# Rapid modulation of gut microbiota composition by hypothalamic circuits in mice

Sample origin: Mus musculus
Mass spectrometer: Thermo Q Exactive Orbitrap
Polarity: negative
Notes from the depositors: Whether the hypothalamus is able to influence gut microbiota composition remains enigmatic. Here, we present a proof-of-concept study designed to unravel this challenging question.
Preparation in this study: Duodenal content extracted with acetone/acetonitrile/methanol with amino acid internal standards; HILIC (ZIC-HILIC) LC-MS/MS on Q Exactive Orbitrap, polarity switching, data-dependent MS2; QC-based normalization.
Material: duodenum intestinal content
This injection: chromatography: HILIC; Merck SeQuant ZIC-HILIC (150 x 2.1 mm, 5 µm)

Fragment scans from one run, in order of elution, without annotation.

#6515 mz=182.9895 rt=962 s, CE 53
68.9959 / 100
112.9871 / 25

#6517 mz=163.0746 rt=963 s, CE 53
59.9898 / 15
71.0457 / 21
72.0344 / 31
87.0541 / 39
91.9901 / 38
93.1093 / 19
100.0578 / 89
104.9600 / 19
145.0510 / 32
163.0752 / 100

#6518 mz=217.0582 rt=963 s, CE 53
59.9053 / 2
61.9883 / 100
78.8553 / 2
80.8761 / 2
88.1570 / 3
90.3922 / 2
97.2774 / 3
197.6760 / 3

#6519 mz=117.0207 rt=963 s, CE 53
50.8422 / 14
58.3282 / 14
64.7184 / 16
73.0297 / 100
75.3186 / 15
93.9712 / 16
117.0204 / 23

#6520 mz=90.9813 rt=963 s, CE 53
51.2146 / 87
52.0298 / 84
52.7224 / 82
64.6831 / 89
77.2435 / 88
84.4666 / 100

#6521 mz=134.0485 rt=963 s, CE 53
90.0915 / 17
92.0265 / 35
107.0376 / 42
134.0486 / 100

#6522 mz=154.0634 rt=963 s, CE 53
72.9698 / 53
86.0680 / 66
91.9934 / 100
94.0503 / 95
111.1147 / 71

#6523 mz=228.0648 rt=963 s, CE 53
51.4414 / 22
78.9593 / 100
91.9897 / 46
130.7950 / 28
156.5544 / 28

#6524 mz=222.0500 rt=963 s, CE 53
54.7199 / 35
58.8432 / 39
68.5708 / 43
81.7938 / 40
91.9923 / 96
93.0465 / 97
123.6425 / 41
126.3264 / 49
154.0636 / 100

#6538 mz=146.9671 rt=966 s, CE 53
61.9884 / 100
74.4176 / 3
86.7258 / 4
87.3690 / 3
92.7417 / 3
95.5998 / 4
129.1264 / 3
134.1030 / 3

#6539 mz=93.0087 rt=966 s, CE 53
57.0456 / 39
60.1528 / 44
66.3700 / 43
93.0104 / 100

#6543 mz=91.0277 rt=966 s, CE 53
54.0218 / 100
57.4996 / 96
60.4816 / 98

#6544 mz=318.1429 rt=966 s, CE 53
56.9294 / 35
80.0384 / 50
83.9538 / 39
91.9934 / 44
93.0469 / 66
100.0577 / 100
105.9201 / 38
131.9301 / 41
154.0634 / 43
269.7600 / 42

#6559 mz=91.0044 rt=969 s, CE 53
54.7560 / 95
56.1541 / 99
67.1143 / 92
67.1904 / 89
67.4357 / 87
73.8589 / 100

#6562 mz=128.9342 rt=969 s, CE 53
74.9881 / 19
83.0058 / 18
84.9437 / 100
97.9496 / 20
111.1161 / 20

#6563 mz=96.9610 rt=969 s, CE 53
51.9236 / 3
78.9594 / 33
79.9577 / 38
96.9611 / 100

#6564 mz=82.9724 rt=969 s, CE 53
60.0861 / 100

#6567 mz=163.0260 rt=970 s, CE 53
70.0191 / 4
71.0458 / 14
72.0344 / 33
75.0134 / 12
86.0462 / 20
87.0539 / 21
91.9911 / 8
100.0578 / 100
105.0721 / 3
116.0663 / 7
118.0820 / 15
128.0362 / 4
145.0513 / 33
145.0622 / 5

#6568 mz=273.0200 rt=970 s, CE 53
52.0173 / 16
52.0307 / 16
68.9958 / 100
91.9897 / 33

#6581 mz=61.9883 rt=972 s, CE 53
61.9883 / 100

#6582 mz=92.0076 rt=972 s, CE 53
55.5373 / 73
57.1173 / 93
62.3690 / 100

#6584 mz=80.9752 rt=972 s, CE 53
51.4015 / 92
54.9167 / 96
62.9665 / 100

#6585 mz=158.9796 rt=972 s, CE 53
52.1633 / 36
70.1590 / 34
76.8164 / 39
78.8738 / 40
87.4927 / 42
96.2315 / 38
102.9900 / 100
128.3610 / 51
130.9848 / 46

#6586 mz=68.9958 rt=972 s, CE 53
52.3848 / 100
55.7741 / 98

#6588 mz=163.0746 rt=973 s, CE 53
62.1433 / 68
62.4858 / 73
63.1056 / 77
88.4226 / 93
104.1325 / 84
118.1578 / 100
139.7635 / 79

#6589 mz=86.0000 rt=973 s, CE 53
53.5186 / 25
81.1694 / 28
86.0003 / 100

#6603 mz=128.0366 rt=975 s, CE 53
60.7894 / 5
67.6578 / 6
88.2826 / 6
109.3045 / 8
118.0736 / 7
128.0367 / 100

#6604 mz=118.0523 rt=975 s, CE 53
62.1424 / 21
72.0094 / 51
74.0251 / 100
77.5431 / 21
81.6388 / 23
91.9918 / 34
100.8416 / 19
108.5630 / 23
111.6087 / 23
115.8302 / 21

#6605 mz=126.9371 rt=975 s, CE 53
56.8531 / 9
57.0015 / 9
61.0304 / 11
70.3909 / 10
70.7419 / 9
76.4447 / 10
82.9466 / 100

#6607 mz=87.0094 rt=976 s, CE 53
59.8572 / 79
67.3477 / 79
69.4571 / 77
69.8894 / 71
76.4419 / 88
76.8464 / 75
77.9077 / 87
87.0088 / 100
